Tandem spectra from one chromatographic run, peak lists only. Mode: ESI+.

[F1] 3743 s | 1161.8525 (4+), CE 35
887.5337 ; intensité 34 / 937.4655 ; intensité 40 / 972.9104 ; intensité 51 / 973.6522 ; intensité 51 / 1349.1614 ; intensité 93 / 1349.9943 ; intensité 100 / 1385.6759 ; intensité 46 / 1435.2031 ; intensité 40 / 1435.9238 ; intensité 44 / 1485.5505 ; intensité 40

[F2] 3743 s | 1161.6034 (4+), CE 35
780.2712 ; intensité 33 / 936.5452 ; intensité 33 / 937.4890 ; intensité 32 / 972.3502 ; intensité 37 / 973.1151 ; intensité 64 / 1348.8217 ; intensité 100 / 1349.6639 ; intensité 77 / 1384.7250 ; intensité 35 / 1434.6166 ; intensité 50 / 1435.6887 ; intensité 57

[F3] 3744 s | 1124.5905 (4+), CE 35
591.4957 ; intensité 10 / 599.4460 ; intensité 7 / 657.4907 ; intensité 19 / 703.7416 ; intensité 7 / 713.6896 ; intensité 34 / 861.1156 ; intensité 10 / 1023.5132 ; intensité 23 / 1061.2883 ; intensité 11 / 1534.2906 ; intensité 100 / 1535.2130 ; intensité 41

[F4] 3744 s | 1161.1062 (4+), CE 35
657.4767 ; intensité 22 / 886.4246 ; intensité 24 / 936.0610 ; intensité 22 / 972.3406 ; intensité 75 / 1149.8296 ; intensité 21 / 1348.9686 ; intensité 100 / 1384.2629 ; intensité 80 / 1385.5018 ; intensité 37 / 1434.3839 ; intensité 37 / 1626.6130 ; intensité 18

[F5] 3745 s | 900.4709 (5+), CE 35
656.4969 ; intensité 12 / 657.3214 ; intensité 33 / 713.7264 ; intensité 44 / 714.5928 ; intensité 38 / 746.2847 ; intensité 15 / 1023.7155 ; intensité 84 / 1024.5438 ; intensité 100 / 1057.1230 ; intensité 10 / 1062.2139 ; intensité 22 / 1099.9657 ; intensité 19

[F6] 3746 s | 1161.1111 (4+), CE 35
886.7714 ; intensité 47 / 937.1842 ; intensité 39 / 972.8942 ; intensité 46 / 973.7019 ; intensité 43 / 1348.7125 ; intensité 88 / 1349.4479 ; intensité 100 / 1384.5845 ; intensité 41 / 1385.3802 ; intensité 77 / 1435.2806 ; intensité 64 / 1485.0284 ; intensité 35

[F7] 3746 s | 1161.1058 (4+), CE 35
780.2407 ; intensité 16 / 837.1760 ; intensité 23 / 937.2665 ; intensité 28 / 973.1637 ; intensité 75 / 1349.5377 ; intensité 100 / 1350.4611 ; intensité 32 / 1385.0596 ; intensité 23 / 1385.8263 ; intensité 33 / 1435.7699 ; intensité 49 / 1485.3120 ; intensité 24

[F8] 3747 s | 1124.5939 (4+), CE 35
541.0952 ; intensité 7 / 648.5297 ; intensité 8 / 656.1202 ; intensité 20 / 713.0759 ; intensité 18 / 713.9432 ; intensité 15 / 1378.1188 ; intensité 7 / 1533.9398 ; intensité 42 / 1534.7686 ; intensité 100 / 1535.6339 ; intensité 23 / 1592.5927 ; intensité 11

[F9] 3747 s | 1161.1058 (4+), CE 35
887.6732 ; intensité 28 / 937.5090 ; intensité 39 / 973.4041 ; intensité 65 / 1349.1794 ; intensité 79 / 1349.8724 ; intensité 100 / 1350.5658 ; intensité 32 / 1385.5983 ; intensité 53 / 1435.1434 ; intensité 34 / 1435.8784 ; intensité 35 / 1485.9286 ; intensité 31

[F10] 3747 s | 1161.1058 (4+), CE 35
780.1718 ; intensité 26 / 886.9895 ; intensité 34 / 972.2267 ; intensité 40 / 973.2020 ; intensité 46 / 1348.6615 ; intensité 100 / 1349.3274 ; intensité 73 / 1349.9811 ; intensité 29 / 1385.0151 ; intensité 48 / 1434.7999 ; intensité 56 / 1435.5127 ; intensité 28

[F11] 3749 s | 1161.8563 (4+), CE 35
837.5042 ; intensité 19 / 886.8837 ; intensité 19 / 937.2792 ; intensité 31 / 973.1953 ; intensité 57 / 1348.6979 ; intensité 26 / 1349.5254 ; intensité 100 / 1350.4183 ; intensité 26 / 1385.3433 ; intensité 40 / 1435.5562 ; intensité 39 / 1485.9437 ; intensité 21

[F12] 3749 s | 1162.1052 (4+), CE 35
887.2637 ; intensité 25 / 937.3458 ; intensité 38 / 972.7791 ; intensité 24 / 973.6567 ; intensité 53 / 1348.8131 ; intensité 15 / 1349.6426 ; intensité 100 / 1350.5157 ; intensité 38 / 1385.7074 ; intensité 59 / 1435.8268 ; intensité 28 / 1485.4735 ; intensité 29

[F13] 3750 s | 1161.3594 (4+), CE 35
886.7087 ; intensité 40 / 936.1705 ; intensité 24 / 937.7097 ; intensité 36 / 972.4460 ; intensité 42 / 1347.6075 ; intensité 24 / 1348.7014 ; intensité 100 / 1349.4963 ; intensité 46 / 1384.5428 ; intensité 47 / 1434.5924 ; intensité 57 / 1435.6466 ; intensité 25

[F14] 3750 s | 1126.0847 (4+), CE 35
657.2766 ; intensité 11 / 658.1255 ; intensité 4 / 714.2374 ; intensité 21 / 715.0410 ; intensité 12 / 1024.7566 ; intensité 17 / 1379.5924 ; intensité 5 / 1380.3390 ; intensité 5 / 1535.5118 ; intensité 21 / 1536.5382 ; intensité 100 / 1593.5763 ; intensité 6

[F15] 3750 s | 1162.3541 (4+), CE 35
887.4731 ; intensité 25 / 937.7372 ; intensité 35 / 973.7152 ; intensité 50 / 1349.1888 ; intensité 28 / 1350.0956 ; intensité 100 / 1351.0350 ; intensité 23 / 1385.6284 ; intensité 24 / 1386.2740 ; intensité 23 / 1435.6495 ; intensité 27 / 1436.5409 ; intensité 28

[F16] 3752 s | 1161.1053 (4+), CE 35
887.7048 ; intensité 39 / 937.7333 ; intensité 41 / 973.4000 ; intensité 75 / 974.1257 ; intensité 20 / 1349.2277 ; intensité 62 / 1349.8679 ; intensité 100 / 1350.4858 ; intensité 55 / 1385.7797 ; intensité 87 / 1435.9274 ; intensité 83 / 1485.6754 ; intensité 47

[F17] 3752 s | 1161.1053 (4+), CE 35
836.2920 ; intensité 25 / 836.9801 ; intensité 21 / 880.2786 ; intensité 24 / 886.6066 ; intensité 24 / 972.6051 ; intensité 74 / 973.4208 ; intensité 35 / 1348.5961 ; intensité 100 / 1349.4404 ; intensité 62 / 1384.7103 ; intensité 23 / 1434.9388 ; intensité 87

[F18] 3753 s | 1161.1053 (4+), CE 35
887.3571 ; intensité 33 / 888.1338 ; intensité 23 / 937.5254 ; intensité 25 / 973.2449 ; intensité 62 / 974.0516 ; intensité 28 / 1349.6354 ; intensité 100 / 1350.5729 ; intensité 88 / 1385.6588 ; intensité 38 / 1386.4883 ; intensité 39 / 1435.6118 ; intensité 46

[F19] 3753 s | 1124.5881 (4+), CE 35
657.3129 ; intensité 10 / 658.1320 ; intensité 4 / 714.3260 ; intensité 21 / 715.1226 ; intensité 11 / 1024.4377 ; intensité 10 / 1025.1012 ; intensité 8 / 1379.7139 ; intensité 4 / 1380.4014 ; intensité 4 / 1535.5610 ; intensité 16 / 1536.5997 ; intensité 100

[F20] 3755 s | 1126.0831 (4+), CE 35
657.2498 ; intensité 14 / 658.0630 ; intensité 8 / 713.8344 ; intensité 8 / 714.6779 ; intensité 35 / 1024.8743 ; intensité 26 / 1380.6417 ; intensité 14 / 1535.4247 ; intensité 15 / 1536.1948 ; intensité 100 / 1537.0490 ; intensité 67 / 1593.5576 ; intensité 10

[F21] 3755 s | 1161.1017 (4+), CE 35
887.6432 ; intensité 40 / 937.6049 ; intensité 32 / 973.6815 ; intensité 76 / 1349.6696 ; intensité 100 / 1350.3278 ; intensité 78 / 1350.9558 ; intensité 32 / 1385.6510 ; intensité 44 / 1386.4760 ; intensité 44 / 1435.5610 ; intensité 41 / 1436.5519 ; intensité 43

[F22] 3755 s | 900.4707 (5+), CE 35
657.4816 ; intensité 15 / 713.2427 ; intensité 14 / 713.9274 ; intensité 21 / 714.5457 ; intensité 30 / 1000.2197 ; intensité 9 / 1023.5720 ; intensité 47 / 1024.3577 ; intensité 100 / 1057.4153 ; intensité 8 / 1061.5818 ; intensité 9 / 1062.4980 ; intensité 15

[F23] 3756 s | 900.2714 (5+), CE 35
656.8012 ; intensité 18 / 681.4424 ; intensité 10 / 713.5687 ; intensité 40 / 714.4061 ; intensité 29 / 746.0192 ; intensité 13 / 999.8588 ; intensité 12 / 1000.7625 ; intensité 11 / 1023.4314 ; intensité 72 / 1024.2295 ; intensité 100 / 1061.9270 ; intensité 23

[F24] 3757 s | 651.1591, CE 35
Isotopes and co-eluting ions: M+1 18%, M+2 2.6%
271.0840 ; intensité 100 / 313.2688 ; intensité 1 / 403.1749 ; intensité 2 / 433.1671 ; intensité 5 / 475.1281 ; intensité 4 / 501.1715 ; intensité 1 / 519.1594 ; intensité 66 / 565.1514 ; intensité 5 / 618.3892 ; intensité 3 / 633.1927 ; intensité 1

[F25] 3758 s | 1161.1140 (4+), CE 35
780.3024 ; intensité 28 / 886.4352 ; intensité 44 / 887.2006 ; intensité 38 / 972.2900 ; intensité 37 / 973.0369 ; intensité 28 / 1348.2826 ; intensité 100 / 1348.9628 ; intensité 38 / 1435.1925 ; intensité 31 / 1484.9597 ; intensité 44 / 1541.1862 ; intensité 32

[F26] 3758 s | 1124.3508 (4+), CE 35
599.5038 ; intensité 12 / 713.4840 ; intensité 13 / 1023.3411 ; intensité 17 / 1368.3118 ; intensité 5 / 1377.9686 ; intensité 9 / 1502.2142 ; intensité 8 / 1534.2391 ; intensité 100 / 1535.1149 ; intensité 40 / 1535.9911 ; intensité 5 / 1591.9945 ; intensité 10

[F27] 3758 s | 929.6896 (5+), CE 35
695.1304 ; intensité 86 / 837.4792 ; intensité 58 / 878.2545 ; intensité 63 / 900.2714 ; intensité 84 / 949.3141 ; intensité 100 / 963.8498 ; intensité 51 / 973.1988 ; intensité 74 / 991.3354 ; intensité 62 / 1115.1603 ; intensité 54 / 1349.4055 ; intensité 87

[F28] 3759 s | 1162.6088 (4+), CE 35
887.6783 ; intensité 35 / 937.3707 ; intensité 38 / 973.3558 ; intensité 55 / 974.2212 ; intensité 42 / 1349.7078 ; intensité 92 / 1350.5697 ; intensité 100 / 1385.6696 ; intensité 37 / 1386.7062 ; intensité 50 / 1435.6063 ; intensité 37 / 1436.5084 ; intensité 40

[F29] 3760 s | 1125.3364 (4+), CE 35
657.1124 ; intensité 16 / 705.0199 ; intensité 12 / 713.7122 ; intensité 23 / 714.3939 ; intensité 23 / 1023.7356 ; intensité 16 / 1024.5055 ; intensité 13 / 1379.6063 ; intensité 9 / 1534.2395 ; intensité 16 / 1535.2496 ; intensité 100 / 1536.0931 ; intensité 70

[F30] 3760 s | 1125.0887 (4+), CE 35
657.1826 ; intensité 17 / 713.5519 ; intensité 36 / 714.5046 ; intensité 19 / 1023.5115 ; intensité 11 / 1024.2061 ; intensité 17 / 1379.4790 ; intensité 13 / 1534.1302 ; intensité 20 / 1534.7439 ; intensité 92 / 1535.6848 ; intensité 100 / 1592.6298 ; intensité 8

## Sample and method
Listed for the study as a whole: Petroselinum crispum, blank sample
Mass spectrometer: LTQ-FT (Thermo Fisher Scientific)
Sample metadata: cultivar: Paramount; tissue: shoot; treatment: cultivation shelf grown, 15N labeled
Title: LC-MS analysis of parsley
